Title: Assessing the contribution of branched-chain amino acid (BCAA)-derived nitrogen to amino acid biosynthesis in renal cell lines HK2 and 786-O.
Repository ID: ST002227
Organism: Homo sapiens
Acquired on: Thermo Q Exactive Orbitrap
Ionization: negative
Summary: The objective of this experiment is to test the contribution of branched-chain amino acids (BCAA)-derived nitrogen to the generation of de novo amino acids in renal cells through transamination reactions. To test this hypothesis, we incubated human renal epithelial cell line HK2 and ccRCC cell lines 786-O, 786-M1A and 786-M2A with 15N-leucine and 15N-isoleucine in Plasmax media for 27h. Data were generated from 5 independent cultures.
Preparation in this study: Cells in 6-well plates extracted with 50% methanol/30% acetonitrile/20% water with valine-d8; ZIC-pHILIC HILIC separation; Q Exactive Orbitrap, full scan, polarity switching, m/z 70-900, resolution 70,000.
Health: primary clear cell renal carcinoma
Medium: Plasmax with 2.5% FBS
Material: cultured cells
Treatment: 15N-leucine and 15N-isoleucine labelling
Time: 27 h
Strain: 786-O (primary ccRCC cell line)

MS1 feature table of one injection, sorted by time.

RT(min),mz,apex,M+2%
10.67,485.113,1.2e5,-
10.67,250.093,1.1e5,-
10.69,243.062,8.3e5,-
10.69,146.029,6.0e5,-
10.69,219.050,2.2e5,-
10.69,147.025,1.6e5,-
10.69,231.087,1.6e5,-
10.69,210.991,1.3e5,-
10.69,207.050,1.2e5,-
10.69,230.066,1.2e5,-
10.69,521.131,1.1e5,-
10.69,232.046,1.0e5,-
10.69,506.097,1.0e5,-
10.69,205.035,9.9e4,-
10.72,320.011,9.1e5,-
10.72,200.056,3.8e5,-
10.72,383.083,3.6e5,-
10.72,76.970,3.4e5,-
10.72,261.072,3.1e5,-
10.72,246.967,1.9e5,-
10.72,197.012,1.8e5,-
10.72,684.083,1.7e5,-
10.72,384.080,1.3e5,-
10.72,233.066,1.1e5,-
10.72,360.041,1.1e5,-
10.74,189.040,7.4e5,-
10.74,84.009,6.3e5,-
10.74,397.988,3.2e5,-
10.74,361.101,2.2e5,-
10.74,217.035,1.5e5,-
10.74,322.007,8.8e4,-
10.76,121.029,9.0e5,-
10.76,125.900,5.5e5,-
10.76,159.029,3.7e5,-
10.76,388.013,2.9e5,-
10.76,208.020,2.3e5,-
10.76,140.071,1.8e5,-
10.76,187.061,1.3e5,-
10.76,398.986,1.3e5,-
10.76,94.993,1.2e5,-
